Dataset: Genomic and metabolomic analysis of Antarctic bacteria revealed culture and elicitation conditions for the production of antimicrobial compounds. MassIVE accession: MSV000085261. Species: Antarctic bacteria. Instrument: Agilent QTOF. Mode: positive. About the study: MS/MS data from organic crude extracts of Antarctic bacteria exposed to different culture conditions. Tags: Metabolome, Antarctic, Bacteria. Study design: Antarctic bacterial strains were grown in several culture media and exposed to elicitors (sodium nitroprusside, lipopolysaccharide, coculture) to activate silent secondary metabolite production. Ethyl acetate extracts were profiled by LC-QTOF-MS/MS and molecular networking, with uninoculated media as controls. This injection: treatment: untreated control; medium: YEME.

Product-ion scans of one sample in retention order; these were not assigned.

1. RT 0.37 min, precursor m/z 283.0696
Product m/z  RA
219.0731  151
257.1444  8
268.0617  14
283.0721  1000

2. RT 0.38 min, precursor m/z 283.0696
Product m/z  RA
70.0655  92
85.9833  104
115.0720  50
136.0611  94
191.1191  25
192.0497  198
193.0539  145
219.0719  1000
220.0732  296
221.0665  24
238.1388  44
283.0698  968

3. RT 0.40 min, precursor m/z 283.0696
Product m/z  RA
219.0728  232
220.0734  67
240.0253  36
267.1469  39
268.9996  23
283.0705  1000

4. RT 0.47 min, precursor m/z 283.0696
Product m/z  RA
176.0694  8
192.0459  17
195.0404  26
211.0051  8
219.0710  133
220.0764  21
255.9799  13
283.0704  1000

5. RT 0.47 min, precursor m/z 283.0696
Product m/z  RA
75.0258  119
81.0378  132
102.9295  104
112.9653  141
152.0716  106
165.9872  240
186.0023  138
191.0101  127
219.0718  280
220.0745  277
224.1342  161
239.0690  126
267.0642  108
283.0719  1000

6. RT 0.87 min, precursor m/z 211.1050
Product m/z  RA
53.0298  326
57.0339  178
57.0600  166
68.0389  349
69.0592  590
71.0516  310
72.0725  193
84.0694  494
85.0301  854
86.0307  181
86.0855  1000
91.0431  291
98.0361  405
126.0697  175

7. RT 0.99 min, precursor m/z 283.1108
Product m/z  RA
140.0210  195
167.0339  1000
168.0374  236
169.0483  295
170.0334  62
170.0526  90
193.0487  267
194.0464  62
206.0544  113
207.0624  134
211.0587  239
212.0595  82
219.0614  102
221.0424  62

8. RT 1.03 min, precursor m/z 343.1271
Product m/z  RA
55.0300  1000
72.0547  413
108.0152  358
111.9717  461
112.0407  255
133.0285  453
154.0310  249
154.0499  449
157.0110  380
169.0434  529
172.0754  506
207.0454  266
213.0289  605
225.0764  512

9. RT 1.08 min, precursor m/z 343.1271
Product m/z  RA
58.0382  525
182.0491  362
186.0188  1000
227.1344  521
229.0040  646
244.0538  569
283.0663  588
299.0283  610
301.0820  469
313.0433  777
325.0771  382
325.0999  651
327.0632  359
327.0999  286

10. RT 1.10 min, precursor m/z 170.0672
Product m/z  RA
60.0179  414
70.0375  307
72.0512  562
85.0096  318
86.0334  810
86.0647  816
99.0270  685
111.0513  561
126.0090  1000
126.0955  758
128.0230  308
136.9666  367
153.0383  418
154.0302  353

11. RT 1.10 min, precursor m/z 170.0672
Product m/z  RA
55.0254  87
69.0295  213
70.0346  92
72.0545  175
84.0494  144
86.0299  1000
86.0643  97
88.0394  302
97.9748  109
98.0179  254
99.0259  201
116.0154  173
124.9987  146
144.0445  155

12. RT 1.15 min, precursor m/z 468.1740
Product m/z  RA
251.1179  178
274.0907  214
291.0915  241
305.1317  152
324.0753  168
337.0827  244
342.1746  288
404.1733  1000
405.1713  363
413.0697  166
416.1068  234
424.2359  160
450.1125  197
451.1686  144

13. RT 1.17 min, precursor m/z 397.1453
Product m/z  RA
191.0626  14
209.0796  12
211.0396  13
211.0552  14
231.0817  18
236.1234  16
273.1359  13
281.1457  13
288.0420  16
326.1029  21
327.1056  13
327.1313  18
352.0943  22
397.1411  1000

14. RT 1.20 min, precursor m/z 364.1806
Product m/z  RA
70.0353  300
133.0035  218
151.9955  430
154.0482  585
181.0675  201
233.0527  311
251.0614  586
253.0844  203
265.0773  1000
266.1204  281
293.1072  193
337.1046  233
346.0057  301
349.0842  300

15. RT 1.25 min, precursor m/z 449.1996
Product m/z  RA
70.0409  453
86.0637  1000
136.0418  517
137.0267  477
190.0304  369
219.0700  371
260.0608  453
309.1223  419
336.1199  505
346.1377  363
350.1480  473
359.1441  390
374.1441  408
379.0523  408

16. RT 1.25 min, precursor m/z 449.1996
Product m/z  RA
56.0222  453
62.9546  734
70.0352  674
99.0216  460
119.0282  620
120.0502  865
124.0755  523
135.0190  435
150.0283  440
187.0945  473
191.0777  678
224.0471  671
293.0731  775
346.1431  1000

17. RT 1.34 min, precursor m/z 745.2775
Product m/z  RA
120.0372  119
245.0458  34
329.0989  38
417.0894  89
444.1297  39
518.1748  48
536.1749  138
564.1757  667
565.1796  416
566.1820  58
727.2511  69
728.2466  56
729.2668  41
745.2682  1000

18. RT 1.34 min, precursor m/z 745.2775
Product m/z  RA
120.0370  300
235.0600  171
245.0418  197
302.0645  156
329.1000  115
417.0987  490
418.0968  131
444.1300  77
536.1802  507
537.1799  194
538.1802  93
564.1743  1000
565.1797  473
566.1785  70

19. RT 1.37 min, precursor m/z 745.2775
Product m/z  RA
70.0353  225
120.0499  292
235.0704  298
245.0552  380
329.1039  281
390.1669  419
391.2048  226
399.1340  224
536.1910  301
537.1875  294
564.1857  1000
565.1791  832
566.1903  309
599.2529  213

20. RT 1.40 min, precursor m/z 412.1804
Product m/z  RA
69.0301  440
80.0129  333
86.0568  464
120.0351  318
121.0395  328
122.0142  306
136.0295  365
143.0339  239
146.0105  314
151.0237  251
159.0507  311
182.0448  228
188.0202  497
227.0708  1000

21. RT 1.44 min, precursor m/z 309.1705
Product m/z  RA
72.0383  125
86.0516  163
105.0221  124
125.0223  142
154.0307  118
181.0245  396
184.0763  158
196.0405  1000
251.0654  149
254.0860  123
265.0679  122
275.0320  154
293.0374  155
295.0522  193

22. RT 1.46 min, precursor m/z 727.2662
Product m/z  RA
245.0365  275
302.0605  169
380.1075  110
426.1158  289
427.1199  103
437.1340  154
483.1394  118
484.1487  68
518.1636  173
681.2415  1000
682.2455  456
683.2415  169
709.2378  109
710.2347  121

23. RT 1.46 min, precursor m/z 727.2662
Product m/z  RA
69.9845  50
120.0303  89
136.0237  101
175.0331  39
189.0433  33
203.0260  120
217.0423  203
245.0377  1000
246.0417  189
274.0643  317
302.0599  87
380.1135  49
437.1361  43
518.1583  49

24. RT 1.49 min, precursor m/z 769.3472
Product m/z  RA
286.1262  192
376.1957  198
415.2043  1000
416.2114  335
429.1786  225
461.2269  549
466.1338  542
507.1743  178
608.2776  183
645.3141  202
655.3348  473
680.3915  172
751.2703  343
753.3270  174

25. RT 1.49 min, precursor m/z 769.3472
Product m/z  RA
132.0515  146
140.0185  60
160.0587  73
339.1017  75
345.1393  115
360.1387  55
366.1355  80
396.1185  61
476.2350  80
483.1443  56
491.1745  62
644.1915  65
753.1978  56
769.3398  1000

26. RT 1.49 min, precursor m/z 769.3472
Product m/z  RA
70.0254  535
171.0244  427
231.1207  480
327.1093  299
336.1293  319
360.1348  310
415.2155  388
438.1730  312
461.1594  449
543.1393  283
591.2538  308
631.2853  293
639.1989  361
672.2688  1000

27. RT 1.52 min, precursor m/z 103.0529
Product m/z  RA
50.9964  29
67.0262  24
77.0089  1000
78.0041  51
78.0160  48
79.0258  63
91.0231  20

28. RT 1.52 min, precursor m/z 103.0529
Product m/z  RA
49.9897  120
50.9974  1000
52.0006  104
61.9889  21
65.0098  24
74.8940  25
77.0094  134

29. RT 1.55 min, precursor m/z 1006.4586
Product m/z  RA
283.1018  1000
780.3762  553
881.3387  704
910.4616  732
936.5800  556

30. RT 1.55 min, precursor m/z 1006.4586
Product m/z  RA
120.0333  1000
620.0429  828

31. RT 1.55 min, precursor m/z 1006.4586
Product m/z  RA
183.0938  506
432.1189  349
470.1909  409
498.1714  326
527.2518  390
603.2924  565
609.4418  365
746.3434  307
756.3318  343
843.3708  620
934.4805  1000
935.4793  371
978.4930  532
1000.4002  320

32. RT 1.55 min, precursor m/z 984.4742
Product m/z  RA
337.1739  13
365.1686  28
494.2357  12
524.1810  26
620.2407  18
708.3926  11
740.3310  12
903.7151  14
956.5187  12
957.4857  16
957.5136  11
966.4741  13
967.4676  23
984.4869  1000

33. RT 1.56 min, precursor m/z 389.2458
Product m/z  RA
57.9964  613
70.0226  775
130.0146  749
138.0040  754
163.0269  775
233.0695  704
245.9963  615
253.0876  696
264.1143  769
301.1372  788
345.1181  568
372.0952  1000
372.1655  690
389.2479  568

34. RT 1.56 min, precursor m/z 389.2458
Product m/z  RA
55.0171  454
86.0574  659
99.9717  893
105.0243  617
120.0314  627
161.0168  915
164.0357  1000
187.9293  564
188.9184  489
202.0286  484
220.0583  458
231.0406  630
273.0568  526
348.0430  492

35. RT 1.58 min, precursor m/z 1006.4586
Product m/z  RA
514.6529  8
519.2504  33
527.2485  25
558.2016  13
573.2062  25
612.2357  38
731.2792  24
733.3695  12
818.6478  9
863.9715  10
963.4646  9
1003.8095  17
1006.4731  1000

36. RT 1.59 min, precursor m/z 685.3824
Product m/z  RA
136.0285  190
159.9802  333
207.9645  195
248.0486  221
261.0688  355
318.1373  265
339.1387  283
345.0736  205
360.1335  1000
397.1245  194
471.1066  176
501.2132  175
572.2932  181
630.1577  198

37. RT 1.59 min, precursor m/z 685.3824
Product m/z  RA
70.0208  207
86.0494  105
120.0314  144
169.0766  107
187.0554  88
390.1158  90
429.1929  257
461.2285  226
462.2258  115
462.2413  123
475.2066  464
572.2710  1000
573.2715  487
574.2713  226

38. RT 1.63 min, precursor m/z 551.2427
Product m/z  RA
149.9797  578
182.0034  789
217.0589  665
229.1026  627
273.9335  756
295.0652  586
313.1491  1000
328.1388  500
340.0662  585
389.0705  847
418.0994  553
440.0804  710
483.1407  545
521.1840  715

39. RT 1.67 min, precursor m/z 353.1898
Product m/z  RA
86.0495  1000
109.0535  231
122.9910  383
179.0484  498
181.0278  703
190.0305  244
195.0472  251
195.0669  226
196.0845  241
214.0527  244
223.0382  307
223.0520  298
235.0747  358
295.0968  357

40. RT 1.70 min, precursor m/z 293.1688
Product m/z  RA
57.0297  32
69.0272  70
71.0024  27
94.9934  33
121.0332  29
149.0430  28
179.0211  28
207.0804  31
235.0759  1000
236.0793  264
237.0546  63
237.0820  55
249.0897  33
277.1616  38

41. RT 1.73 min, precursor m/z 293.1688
Product m/z  RA
96.0394  480
109.0467  851
151.0533  443
156.0615  822
165.0712  726
188.0143  613
193.0320  678
199.0886  858
224.0698  423
224.9587  967
235.0742  1000
237.0876  509
259.1129  696
279.0756  419

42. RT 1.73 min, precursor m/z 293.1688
Product m/z  RA
67.0090  166
69.0270  166
83.9982  180
95.0018  136
98.0491  233
122.9866  156
123.0326  289
125.0431  236
221.0013  136
228.0086  190
232.1146  119
235.0733  1000
236.0827  143
253.0694  135

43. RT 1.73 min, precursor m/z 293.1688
Product m/z  RA
55.0132  948
68.9896  464
70.0222  288
81.0250  1000
95.0391  414
98.0136  303
122.0442  282
129.0175  351
134.0423  310
149.0166  552
157.0366  301
169.0211  360
180.9184  334
225.0472  315

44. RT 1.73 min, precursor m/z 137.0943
Product m/z  RA
55.0133  212
55.9703  183
67.0107  1000
68.9996  182
69.0269  422
76.9927  243
78.9952  232
79.0099  211
81.0238  395
91.0041  274
93.0215  308
106.9986  205
110.9757  219
123.0243  245

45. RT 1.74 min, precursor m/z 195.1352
Product m/z  RA
69.0260  363
86.0486  258
93.0195  232
107.0339  279
111.0301  302
112.0351  351
121.0518  823
135.0656  239
137.0060  361
137.0440  1000
138.0486  494
139.0190  291
159.0626  229
177.0727  328

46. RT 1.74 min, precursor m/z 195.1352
Product m/z  RA
57.0300  224
69.0282  485
72.0420  150
81.0237  157
83.9989  185
93.0207  182
95.0391  398
109.0147  219
109.0501  272
121.0511  178
134.0066  188
137.0444  1000
143.0281  159
152.0551  146

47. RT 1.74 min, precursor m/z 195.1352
Product m/z  RA
64.9956  262
67.0113  1000
69.0276  310
72.9820  157
76.9922  271
79.0103  185
81.0266  386
86.0494  271
105.0107  139
119.0409  162
122.0211  242
127.0098  166
141.0086  135
142.0289  214

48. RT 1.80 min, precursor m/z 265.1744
Product m/z  RA
57.0285  735
91.0069  548
109.0538  543
110.9977  236
119.0332  323
137.0446  238
153.0475  732
165.0487  209
195.0393  268
206.0704  320
207.0787  1000
208.0892  278
223.1180  279
249.1288  270

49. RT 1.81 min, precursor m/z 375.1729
Product m/z  RA
57.0278  272
68.0069  1000
74.9811  470
83.9953  293
86.0116  402
86.0511  289
107.0015  272
120.0326  318
132.9591  436
147.0372  257
148.9913  456
159.0324  292
205.0162  286
216.0382  262

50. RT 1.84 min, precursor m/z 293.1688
Product m/z  RA
72.0364  493
105.0175  448
109.0148  583
121.0488  771
124.0332  545
125.0434  478
172.0326  450
189.0690  396
190.0119  519
209.0697  1000
210.9950  439
235.0800  680
275.0985  431
276.1147  525

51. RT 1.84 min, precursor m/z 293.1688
Product m/z  RA
57.0285  509
67.0092  616
68.0169  384
69.0278  671
81.0266  583
85.9819  798
91.0094  393
95.0367  1000
107.0334  449
123.0282  491
141.0250  381
146.0303  767
175.0134  581
251.0996  414

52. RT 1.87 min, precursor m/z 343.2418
Product m/z  RA
100.0380  468
111.9985  289
133.0349  1000
143.0155  297
163.0559  375
193.0356  457
195.0688  422
267.1378  325
269.1718  314
287.0769  369
302.1256  296
316.1071  279
325.1469  318
327.1555  542

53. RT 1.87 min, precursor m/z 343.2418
Product m/z  RA
55.0139  1000
57.0282  868
62.9430  481
72.0367  634
98.9939  588
110.9982  401
139.0208  407
142.0712  420
154.9801  378
168.0526  372
188.0134  447
204.9861  459
318.0478  400
326.1628  415

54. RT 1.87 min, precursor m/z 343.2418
Product m/z  RA
55.0128  657
57.0281  383
68.9894  365
72.0378  1000
91.0079  464
95.0386  514
96.9782  554
119.0368  841
132.0266  392
167.0022  466
168.0247  391
205.0812  691
227.0496  705
243.0890  408

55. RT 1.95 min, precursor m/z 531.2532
Product m/z  RA
113.0439  699
151.0170  531
212.0458  618
232.0465  617
232.8631  848
251.0814  1000
333.0740  693
363.0872  471
404.1561  512
412.1244  560
433.1341  738
443.1699  830
497.1503  485
517.2614  506

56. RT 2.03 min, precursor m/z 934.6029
Product m/z  RA
320.8063  9
459.2416  6
665.3875  13
680.3719  5
744.4692  11
832.2906  14
924.3545  9
928.8596  7
930.1459  7
934.6150  1000

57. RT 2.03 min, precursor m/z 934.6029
Product m/z  RA
416.0528  22
461.8287  17
541.2802  13
563.4736  12
587.1179  10
598.2900  17
695.3550  16
762.3763  14
817.0792  11
876.3262  13
918.3710  12
930.1879  12
932.1404  10
934.6104  1000

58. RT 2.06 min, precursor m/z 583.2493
Product m/z  RA
101.0097  880
159.9790  1000
178.9911  387
227.0846  527
243.2300  547
307.1257  764
329.1289  421
466.1518  277
467.2032  318
489.2556  284
490.8024  266
533.3083  384
553.1514  431
567.2314  440

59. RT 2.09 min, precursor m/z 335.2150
Product m/z  RA
105.0175  209
109.0143  227
109.0519  451
119.0334  402
123.0314  279
126.0001  226
149.0396  291
173.0428  188
207.0024  258
231.1579  189
249.1657  193
277.1221  1000
279.1396  226
319.1712  193

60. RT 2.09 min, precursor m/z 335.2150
Product m/z  RA
64.9946  528
71.0416  897
82.8954  589
95.0356  759
105.0215  897
106.0225  394
109.0163  740
111.0318  827
121.0510  677
123.0298  1000
127.0072  456
168.0439  477
234.1637  438
277.1093  434
